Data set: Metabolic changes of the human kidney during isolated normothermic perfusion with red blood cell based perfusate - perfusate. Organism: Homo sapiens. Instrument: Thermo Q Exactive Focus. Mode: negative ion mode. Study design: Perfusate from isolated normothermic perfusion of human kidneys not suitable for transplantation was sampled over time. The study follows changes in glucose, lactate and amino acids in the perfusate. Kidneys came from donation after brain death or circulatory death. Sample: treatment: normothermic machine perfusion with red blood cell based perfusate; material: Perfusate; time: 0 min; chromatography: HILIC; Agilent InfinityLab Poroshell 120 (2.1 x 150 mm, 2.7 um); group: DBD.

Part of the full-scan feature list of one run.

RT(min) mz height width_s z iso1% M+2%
2.03 121.944 2.0e5 14 - - -
2.03 152.883 1.8e5 8 - - -
2.03 150.886 1.7e5 8 - - -
2.03 97.965 1.2e5 12 - - -
2.03 108.902 1.0e5 7 - - -
2.03 154.881 5.6e4 8 - - -
2.03 74.940 4.2e4 3 - - -
2.03 247.990 4.0e4 1 - - -
2.03 123.021 3.8e4 9 - - -
2.03 185.154 1.6e5 5 - - -
2.03 197.038 8.0e4 9 - - -
2.03 217.854 7.9e4 14 - - -
2.03 138.890 6.7e4 5 - - -
2.03 110.899 6.0e4 10 - - -
2.03 258.991 5.7e4 5 - - -
2.03 157.976 5.4e4 5 - - -
2.03 279.960 4.7e4 5 - - -
2.03 193.854 3.8e4 1 - - -
2.04 150.075 6.2e4 3 - - -
2.04 136.877 6.1e4 2 - - -
2.04 169.007 5.9e4 4 - - -
2.04 439.969 5.5e4 6 - - -
2.04 222.010 4.9e4 2 - - -
2.04 200.931 4.5e4 1 - - -
2.04 211.134 3.6e4 3 - - -
2.04 231.921 3.5e4 9 - - -
2.04 95.025 1.5e5 3 - - -
2.04 183.139 1.0e5 3 - - -
2.04 99.962 6.8e4 8 - - -
2.04 169.123 5.9e4 2 - - -
2.04 217.144 5.8e4 2 - - -
2.04 279.039 4.5e4 8 - - -
2.04 315.893 3.6e4 2 - - -
2.05 142.020 4.7e4 1 - - -
2.06 205.159 1.7e5 22 - - -
2.06 172.088 1.1e5 29 - - -
2.06 172.142 1.1e5 3 - - -
2.06 269.212 9.7e4 4 - - -
2.06 180.078 7.7e4 2 - - -
2.06 299.259 8.8e4 3 - - -
2.06 71.013 6.5e4 4 - - -
2.06 116.010 6.2e4 5 - - -
2.07 201.149 1.9e5 3 - - -
2.07 305.198 1.3e5 5 - - -
2.07 329.233 1.1e5 21 - - -
2.07 311.222 1.5e5 4 - - -
2.07 332.915 1.5e5 10 - - -
2.07 125.097 1.4e5 4 - - -
2.07 213.149 1.3e5 4 - - -
2.07 329.152 9.4e4 4 - - -
2.07 140.872 8.7e4 5 - - -
2.07 237.060 8.5e4 3 - - -
2.07 175.124 8.3e4 4 - - -
2.07 135.093 7.8e4 4 - - -
2.07 258.921 7.0e4 3 - - -
2.07 74.033 4.3e4 3 - - -
2.08 161.108 1.9e5 8 - - -
2.08 192.911 1.8e5 17 - - -
2.08 136.878 1.2e5 4 - - -
2.08 151.040 1.1e5 9 - - -
2.08 271.228 9.3e4 5 - - -
2.08 437.972 8.7e4 5 - - -
2.08 244.155 6.9e4 4 - - -
2.08 189.113 2.5e5 5 - - -
2.08 138.875 1.9e5 5 - - -
2.08 173.118 8.7e4 16 - - -
2.08 241.084 8.6e4 4 - - -
2.08 319.152 5.6e4 8 - - -
2.09 185.118 1.7e5 10 - - -
2.09 595.493 1.5e5 6 - - -
2.09 151.026 1.4e5 4 - - -
2.09 189.140 1.2e5 31 - - -
2.09 179.084 1.0e5 3 - - -
2.09 199.133 8.8e4 6 - - -
2.09 166.836 2.1e5 2 - - -
2.09 144.364 1.7e5 4 - - -
2.09 211.095 1.7e5 4 - - -
2.09 141.867 1.7e5 3 - - -
2.09 169.834 1.5e5 8 - - -
2.09 141.092 8.5e4 2 - - -
2.09 208.845 5.6e4 5 - - -
2.10 144.065 1.8e5 5 - - -
2.10 196.903 1.7e5 14 - - -
2.10 331.918 1.1e5 4 - - -
2.10 96.986 7.7e4 35 - - -
2.10 227.129 7.2e4 9 - - -
2.10 276.931 5.2e4 2 - - -
2.10 118.969 4.7e4 20 - - -
2.10 315.894 4.8e4 12 - - -
2.11 316.890 1.7e5 16 - - -
2.11 340.940 1.1e5 3 - - -
2.11 119.061 9.6e4 45 - - -
2.11 268.801 8.4e4 6 - - -
2.11 593.478 7.5e4 6 - - -
2.11 439.969 5.6e4 11 - - -
2.11 596.496 4.9e4 4 - - -
2.11 130.095 7.9e4 7 - - -
2.11 279.960 5.1e4 21 - - -
2.12 126.905 4.9e4 5 - - -
2.12 228.963 3.1e4 13 - - -
